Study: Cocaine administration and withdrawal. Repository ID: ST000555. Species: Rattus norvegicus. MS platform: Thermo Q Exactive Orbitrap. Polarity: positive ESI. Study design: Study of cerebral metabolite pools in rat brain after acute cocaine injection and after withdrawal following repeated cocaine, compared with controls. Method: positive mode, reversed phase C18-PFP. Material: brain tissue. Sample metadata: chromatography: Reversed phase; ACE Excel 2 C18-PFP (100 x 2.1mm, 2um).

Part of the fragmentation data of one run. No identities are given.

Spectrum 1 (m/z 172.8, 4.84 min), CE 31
{"mass_to_charge": [141.0, 155.1, 158.8], "y": [100, 1, 1]}

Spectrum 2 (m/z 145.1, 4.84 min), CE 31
{"mass_to_charge": [85.1, 86.1, 99.2, 101.0, 103.1, 113.1, 127.0], "y": [100, 6, 3, 2, 5, 1, 48]}

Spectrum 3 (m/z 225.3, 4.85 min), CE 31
{"mass_to_charge": [83.2, 100.1, 101.2, 133.2, 143.2, 197.1, 207.1], "y": [3, 100, 5, 1, 7, 1, 2]}

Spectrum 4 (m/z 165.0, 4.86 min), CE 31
{"mass_to_charge": [118.0, 123.3, 132.0, 133.0, 134.0, 147.1, 151.0], "y": [2, 1, 14, 100, 6, 1, 1]}

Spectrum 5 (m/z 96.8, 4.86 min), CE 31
{"mass_to_charge": [55.2, 69.1, 79.1, 97.1], "y": [66, 100, 48, 5]}

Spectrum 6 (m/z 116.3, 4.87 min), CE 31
{"mass_to_charge": [70.1, 71.1, 84.1, 85.1, 88.1, 98.1, 116.1], "y": [100, 2, 17, 3, 2, 1, 2]}

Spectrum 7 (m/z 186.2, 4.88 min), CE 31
{"mass_to_charge": [57.1, 71.2, 83.2, 85.2, 97.2, 98.9, 107.2, 110.1, 111.2, 112.1, 113.1, 123.2, 125.1, 126.2, 127.2, 129.2, 130.0, 139.2, 140.2, 141.0, 143.1, 145.2, 149.1, 150.2, 151.0, 153.1, 154.0, 155.2, 156.2, 157.1, 158.2, 159.1, 167.1, 168.1, 169.0, 170.3], "y": [64, 100, 3, 60, 5, 10, 3, 98, 9, 3, 4, 12, 6, 11, 3, 3, 2, 16, 13, 5, 8, 4, 12, 5, 4, 30, 15, 8, 4, 17, 6, 5, 89, 34, 54, 3]}

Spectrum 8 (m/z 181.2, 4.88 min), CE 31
{"mass_to_charge": [132.1, 133.2, 134.2, 135.1, 136.1, 138.2, 149.0, 152.1, 153.1, 161.1, 162.0, 163.1, 164.1], "y": [3, 62, 100, 25, 2, 1, 15, 1, 1, 2, 4, 6, 2]}

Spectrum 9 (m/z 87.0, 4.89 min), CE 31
{"mass_to_charge": [55.2, 59.2, 69.2], "y": [12, 1, 100]}

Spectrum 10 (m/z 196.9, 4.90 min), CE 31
{"mass_to_charge": [83.1, 94.0, 95.2, 97.1, 109.2, 111.2, 113.2, 119.2, 121.1, 123.1, 124.1, 127.1, 133.3, 135.2, 136.1, 137.1, 138.3, 139.1, 140.1, 141.2, 150.1, 151.2, 152.2, 153.1, 154.1, 155.1, 161.2, 163.9, 165.1, 167.1, 168.1, 169.1, 178.1, 179.1, 180.1, 182.1], "y": [5, 10, 18, 4, 9, 4, 4, 4, 5, 29, 7, 10, 3, 9, 4, 26, 11, 8, 13, 16, 77, 37, 9, 9, 46, 9, 9, 63, 22, 8, 17, 19, 52, 100, 6, 4]}

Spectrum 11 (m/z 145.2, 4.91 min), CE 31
{"mass_to_charge": [85.1, 86.2, 99.1, 101.1, 103.1, 127.1], "y": [100, 6, 3, 1, 7, 49]}

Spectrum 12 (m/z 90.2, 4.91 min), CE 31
{"mass_to_charge": [59.2, 60.9, 61.9, 72.1, 73.2, 90.0], "y": [1, 4, 20, 100, 6, 2]}

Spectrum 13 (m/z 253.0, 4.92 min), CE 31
{"mass_to_charge": [119.2, 133.2, 147.2, 161.2, 162.3, 178.1, 179.2, 180.1, 187.2, 189.2, 190.2, 191.2, 193.2, 197.2, 202.1, 206.1, 207.1, 217.2, 220.0, 221.1, 222.2, 223.1, 224.1, 225.1, 234.4, 235.2, 236.2, 238.8], "y": [2, 22, 15, 100, 4, 2, 3, 2, 2, 76, 4, 1, 4, 1, 4, 3, 4, 4, 2, 80, 2, 2, 3, 8, 8, 26, 2, 30]}

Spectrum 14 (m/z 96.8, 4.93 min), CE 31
{"mass_to_charge": [55.2, 56.0, 57.2, 69.2, 79.1, 88.2], "y": [100, 6, 17, 98, 42, 5]}

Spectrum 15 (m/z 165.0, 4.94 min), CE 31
{"mass_to_charge": [132.1, 133.1, 134.0, 137.2, 150.9], "y": [7, 100, 2, 1, 1]}

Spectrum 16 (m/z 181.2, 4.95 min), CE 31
{"mass_to_charge": [109.1, 110.2, 116.1, 120.2, 121.1, 122.1, 123.1, 124.2, 132.3, 133.2, 134.1, 135.1, 136.1, 138.2, 148.9, 153.2, 161.0, 162.1, 163.1, 164.1], "y": [2, 3, 1, 1, 1, 2, 2, 2, 5, 61, 100, 27, 3, 3, 12, 1, 2, 6, 7, 2]}

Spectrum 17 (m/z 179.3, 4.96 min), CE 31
{"mass_to_charge": [67.1, 69.1, 79.1, 81.1, 83.2, 93.2, 95.1, 96.1, 97.2, 105.1, 107.1, 109.1, 110.1, 111.2, 116.2, 119.1, 120.1, 121.2, 123.0, 124.1, 132.1, 133.1, 134.1, 135.2, 136.1, 137.2, 138.2, 147.1, 150.5, 151.2, 159.3, 160.4, 161.2, 162.1, 164.2, 179.1], "y": [3, 9, 2, 20, 8, 4, 59, 5, 2, 17, 4, 100, 7, 2, 1, 30, 3, 17, 38, 3, 4, 17, 5, 17, 2, 11, 1, 5, 1, 3, 2, 3, 32, 4, 2, 4]}

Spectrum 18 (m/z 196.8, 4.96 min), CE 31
{"mass_to_charge": [83.2, 95.2, 109.1, 111.2, 113.2, 119.2, 123.0, 125.2, 127.2, 135.2, 136.1, 137.1, 138.2, 139.2, 140.1, 141.2, 150.1, 151.1, 152.1, 153.0, 154.1, 155.2, 161.1, 163.4, 164.0, 165.1, 167.1, 168.2, 169.2, 177.1, 178.1, 179.1, 180.1, 181.2, 182.4, 197.1], "y": [3, 6, 6, 3, 3, 3, 7, 4, 4, 5, 4, 33, 14, 5, 5, 12, 13, 25, 8, 17, 47, 8, 12, 5, 49, 23, 10, 13, 17, 4, 60, 100, 7, 4, 3, 3]}

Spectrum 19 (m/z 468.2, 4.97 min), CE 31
{"mass_to_charge": [291.2, 326.2, 379.5, 381.2, 383.4, 391.6, 392.3, 393.3, 394.4, 395.2, 405.2, 406.2, 407.2, 410.0, 411.1, 412.1, 421.1, 422.1, 423.0, 424.0, 431.4, 432.3, 435.2, 436.2, 437.1, 438.3, 439.4, 440.4, 441.4, 449.3, 450.5, 451.1, 452.3, 453.4, 458.6, 459.5], "y": [2, 2, 2, 1, 8, 2, 2, 7, 5, 2, 2, 2, 3, 2, 3, 1, 7, 2, 3, 2, 3, 2, 7, 5, 3, 1, 6, 2, 1, 13, 23, 100, 2, 2, 7, 3]}

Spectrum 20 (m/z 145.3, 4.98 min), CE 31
{"mass_to_charge": [85.1, 86.1, 99.1, 101.0, 103.1, 127.1], "y": [100, 6, 2, 2, 5, 45]}

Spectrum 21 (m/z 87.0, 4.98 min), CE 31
{"mass_to_charge": [55.1, 57.2, 59.2, 69.1, 87.3], "y": [36, 5, 1, 100, 1]}

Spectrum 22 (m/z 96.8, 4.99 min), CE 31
{"mass_to_charge": [55.1, 67.3, 68.2, 69.3], "y": [100, 13, 6, 99]}

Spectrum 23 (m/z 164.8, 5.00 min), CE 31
{"mass_to_charge": [132.0, 133.1, 134.0, 150.9], "y": [6, 100, 2, 1]}

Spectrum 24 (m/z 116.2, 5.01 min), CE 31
{"mass_to_charge": [70.1, 84.1, 98.1, 116.1], "y": [100, 9, 1, 1]}

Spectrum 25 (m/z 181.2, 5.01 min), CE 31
{"mass_to_charge": [123.2, 132.3, 133.2, 134.2, 135.1, 136.1, 138.1, 149.0, 160.9, 162.1, 163.1, 164.1], "y": [1, 5, 61, 100, 28, 3, 2, 9, 2, 4, 6, 2]}

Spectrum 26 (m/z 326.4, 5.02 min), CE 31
{"mass_to_charge": [184.2, 186.2, 187.3, 250.9, 266.2, 267.1, 279.1, 280.1, 281.2, 293.1, 294.1, 295.1, 296.2, 299.1, 307.1, 308.2, 309.3, 326.4], "y": [1, 38, 4, 2, 1, 1, 2, 1, 1, 1, 1, 1, 1, 1, 1, 2, 2, 100]}

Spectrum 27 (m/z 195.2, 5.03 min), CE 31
{"mass_to_charge": [149.1, 151.1, 163.1, 167.1, 168.1, 177.1], "y": [4, 3, 5, 100, 1, 3]}

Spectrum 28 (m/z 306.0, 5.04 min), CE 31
{"mass_to_charge": [144.9, 215.8, 216.7, 245.1, 246.9, 249.2, 259.1, 260.4, 261.2, 263.1, 271.1, 273.1, 274.1, 275.2, 277.0, 279.1, 287.1, 288.3, 289.0], "y": [9, 1, 7, 1, 1, 2, 3, 1, 1, 1, 21, 4, 1, 1, 2, 1, 7, 15, 100]}

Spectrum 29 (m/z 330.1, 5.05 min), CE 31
{"mass_to_charge": [252.9, 255.1, 283.2, 284.2, 295.1, 297.0, 298.2, 301.1, 311.2, 312.3, 313.1, 330.4], "y": [1, 1, 3, 1, 100, 3, 1, 1, 4, 5, 4, 2]}

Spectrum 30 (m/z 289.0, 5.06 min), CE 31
{"mass_to_charge": [118.2, 144.3, 145.1, 164.1, 175.4, 177.2, 205.2, 213.3, 215.3, 216.5, 217.2, 224.1, 225.1, 226.1, 227.2, 228.1, 229.1, 233.3, 241.4, 242.5, 243.2, 244.2, 245.1, 246.1, 247.1, 253.0, 256.0, 257.0, 258.1, 259.0, 261.1, 270.2, 271.2, 272.2, 274.3, 275.1], "y": [11, 19, 23, 3, 2, 2, 4, 2, 3, 6, 5, 2, 3, 6, 4, 2, 4, 2, 3, 10, 16, 5, 10, 3, 5, 5, 10, 27, 3, 4, 8, 100, 46, 4, 5, 7]}

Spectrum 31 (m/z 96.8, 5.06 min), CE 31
{"mass_to_charge": [55.3, 57.2, 68.0, 69.2, 79.1], "y": [50, 12, 100, 81, 12]}

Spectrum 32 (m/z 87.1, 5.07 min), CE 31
{"mass_to_charge": [55.1, 57.1, 59.1, 69.1, 87.1], "y": [100, 11, 1, 75, 3]}

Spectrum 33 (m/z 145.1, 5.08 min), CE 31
{"mass_to_charge": [73.1, 85.1, 86.2, 98.1, 99.1, 101.1, 103.2, 127.0], "y": [3, 100, 6, 1, 2, 1, 5, 48]}

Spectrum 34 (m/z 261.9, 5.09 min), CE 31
{"mass_to_charge": [119.1, 147.2, 161.1, 163.2, 175.2, 177.1, 179.1, 187.2, 189.4, 191.2, 199.0, 201.0, 203.1, 204.3, 205.2, 211.2, 212.6, 215.1, 216.0, 217.0, 218.3, 219.1, 229.0, 230.0, 231.0, 232.1, 233.1, 234.3, 243.1, 244.0, 244.9, 246.2, 247.1, 248.1, 253.0, 262.3], "y": [7, 6, 12, 9, 10, 8, 10, 12, 7, 15, 7, 15, 6, 7, 23, 8, 7, 27, 12, 18, 16, 35, 59, 49, 10, 6, 39, 13, 100, 32, 13, 14, 13, 19, 6, 27]}

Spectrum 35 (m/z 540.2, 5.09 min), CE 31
{"mass_to_charge": [251.5, 270.2, 283.1, 353.4, 379.2, 381.1, 393.2, 395.4, 435.4, 439.6, 465.4, 466.9, 471.2, 477.4, 479.4, 483.3, 493.1, 495.2, 496.5, 497.6, 502.9, 505.4, 507.1, 507.8, 508.7, 509.5, 511.4, 512.1, 519.4, 521.2, 522.5, 523.2, 525.1, 531.1, 531.9, 540.4], "y": [5, 6, 9, 5, 5, 6, 6, 5, 5, 5, 5, 7, 5, 8, 6, 5, 18, 16, 6, 6, 8, 9, 28, 9, 12, 15, 12, 5, 7, 34, 58, 100, 8, 5, 6, 6]}

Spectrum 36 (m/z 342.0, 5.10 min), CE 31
{"mass_to_charge": [281.2, 285.3, 295.1, 297.1, 299.1, 309.1, 310.2, 311.2, 313.0, 323.2, 325.0, 325.9, 327.0], "y": [1, 2, 3, 1, 2, 5, 2, 1, 1, 4, 100, 1, 1]}

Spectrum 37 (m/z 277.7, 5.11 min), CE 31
{"mass_to_charge": [113.2, 121.1, 135.1, 145.2, 161.1, 163.1, 165.3, 171.2, 177.2, 185.2, 189.1, 201.1, 202.2, 203.2, 207.3, 215.0, 217.2, 219.1, 220.1, 221.1, 231.0, 232.1, 233.1, 235.0, 236.2, 241.2, 242.1, 245.0, 245.9, 247.0, 249.1, 259.2, 260.1, 261.1, 262.3, 263.0], "y": [2, 2, 3, 2, 5, 2, 3, 3, 3, 2, 4, 52, 7, 3, 3, 2, 10, 48, 6, 6, 12, 3, 5, 41, 4, 38, 7, 28, 4, 3, 8, 100, 30, 3, 3, 2]}

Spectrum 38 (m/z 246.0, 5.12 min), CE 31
{"mass_to_charge": [84.1, 123.2, 147.3, 156.2, 157.1, 162.9, 166.1, 171.3, 173.3, 175.1, 186.0, 187.1, 189.2, 191.1, 198.9, 200.1, 201.0, 202.1, 203.1, 204.5, 205.2, 210.6, 213.1, 214.1, 214.9, 217.1, 218.3, 219.1, 227.1, 228.3, 229.1, 230.0, 231.0, 232.2, 237.8, 246.2], "y": [4, 2, 3, 14, 3, 3, 2, 2, 5, 4, 3, 2, 6, 5, 22, 9, 11, 5, 10, 2, 2, 2, 15, 8, 11, 13, 4, 4, 42, 43, 100, 2, 6, 4, 4, 6]}

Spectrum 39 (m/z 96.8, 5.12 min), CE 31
{"mass_to_charge": [55.2, 68.1, 69.0, 79.1], "y": [100, 10, 75, 78]}

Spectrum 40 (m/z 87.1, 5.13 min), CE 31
{"mass_to_charge": [55.1, 57.1, 59.1, 69.1, 87.1], "y": [100, 9, 3, 83, 2]}
